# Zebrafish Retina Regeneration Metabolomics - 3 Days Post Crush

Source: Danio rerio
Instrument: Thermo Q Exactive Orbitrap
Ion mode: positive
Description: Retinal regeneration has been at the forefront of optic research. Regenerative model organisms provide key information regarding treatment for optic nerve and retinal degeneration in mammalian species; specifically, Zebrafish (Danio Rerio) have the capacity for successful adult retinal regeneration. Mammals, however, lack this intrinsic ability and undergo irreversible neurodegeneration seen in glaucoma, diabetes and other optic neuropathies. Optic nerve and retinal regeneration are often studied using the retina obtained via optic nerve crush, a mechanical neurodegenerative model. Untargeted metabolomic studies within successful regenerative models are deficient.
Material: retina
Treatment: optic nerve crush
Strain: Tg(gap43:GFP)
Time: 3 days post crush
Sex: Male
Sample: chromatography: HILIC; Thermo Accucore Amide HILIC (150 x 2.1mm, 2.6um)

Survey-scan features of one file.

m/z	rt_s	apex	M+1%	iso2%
100.076	140	2.5e6	-	-
246.114	140	1.3e6	-	-
245.118	140	3.4e5	-	-
186.102	140	2.4e5	-	-
204.196	140	2.0e5	-	-
220.125	140	1.9e5	-	-
236.222	140	1.6e5	-	-
222.122	141	9.2e5	-	-
289.157	141	8.0e5	-	-
199.169	141	6.8e5	-	-
220.123	141	5.5e5	-	-
220.112	141	5.2e5	-	-
222.125	141	3.4e5	-	-
221.115	141	3.3e5	-	-
346.073	141	2.4e5	-	-
228.196	141	1.5e5	-	-
186.160	142	2.7e5	-	-
211.096	142	2.4e5	-	-
203.111	142	2.1e5	-	-
164.074	143	2.7e6	9	5
123.092	143	5.2e5	-	-
90.055	143	4.5e5	-	-
98.024	143	2.8e5	-	-
172.152	143	2.2e5	-	-
81.018	144	6.5e5	-	-
147.047	144	4.7e5	-	-
461.210	144	2.8e5	-	-
136.089	144	2.3e5	-	-
101.079	144	1.7e5	-	-
247.117	144	1.5e5	-	-
135.102	145	3.4e6	-	-
202.107	145	1.8e6	-	-
184.097	145	6.1e5	-	-
233.175	145	2.3e5	-	-
206.067	145	2.0e5	-	-
139.050	146	1.6e6	-	-
136.022	146	1.1e6	-	-
258.074	146	3.9e5	-	-
104.053	146	2.7e5	-	-
178.134	147	1.6e6	12	-
91.055	147	1.3e6	8	-
355.172	147	1.1e6	18	-
202.180	147	5.2e5	-	-
198.044	147	2.3e5	-	-
483.192	147	2.1e5	-	-
220.125	147	2.0e5	-	-
226.159	147	1.8e5	-	-
289.157	148	6.5e5	-	-
345.034	148	3.5e5	-	-
200.107	148	3.2e5	-	-
193.143	148	2.5e5	-	-
152.128	148	1.7e5	-	-
260.020	149	1.0e6	10	-
219.113	149	3.2e5	-	-
264.082	149	2.4e5	-	-
290.086	149	1.8e5	-	-
356.118	150	1.8e5	-	-
495.200	150	1.5e5	-	-
136.022	151	1.2e6	-	-
406.187	151	1.8e5	-	-
106.087	152	5.2e5	-	-
187.123	152	5.0e5	16	-
170.096	152	4.3e5	17	-
158.096	152	2.9e5	-	-
213.185	152	2.3e5	-	-
210.185	152	1.5e5	-	-
137.059	153	2.3e6	-	-
199.180	153	4.2e5	-	-
162.102	153	4.0e5	-	-
223.173	153	2.2e5	-	-
292.229	153	1.6e5	-	-
121.086	153	1.5e5	-	-
146.980	155	3.3e6	6	-
268.096	155	6.8e5	-	-
119.035	155	2.7e5	-	-
316.238	155	2.4e5	-	-
378.138	155	1.8e5	-	-
132.102	156	5.8e5	-	-
160.133	156	2.3e5	-	-
156.138	157	2.0e6	-	-
121.966	157	9.6e5	-	-
172.144	157	6.0e5	-	-
231.170	157	1.9e5	-	-
131.962	158	1.8e5	-	-
212.176	158	1.6e5	-	-
174.149	159	6.3e5	-	-
105.954	159	5.8e5	-	-
273.097	159	1.9e5	-	-
136.046	159	1.9e5	-	-
136.022	160	1.1e6	-	-
283.122	160	9.5e5	-	-
136.065	160	7.0e5	-	-
163.133	160	5.5e5	-	-
159.149	160	1.6e5	-	-
117.102	160	1.5e5	-	-
239.175	160	1.5e5	-	-
156.138	161	3.1e6	9	-
312.111	161	2.6e6	-	-
166.072	161	1.0e6	-	-
311.114	161	6.6e5	-	-
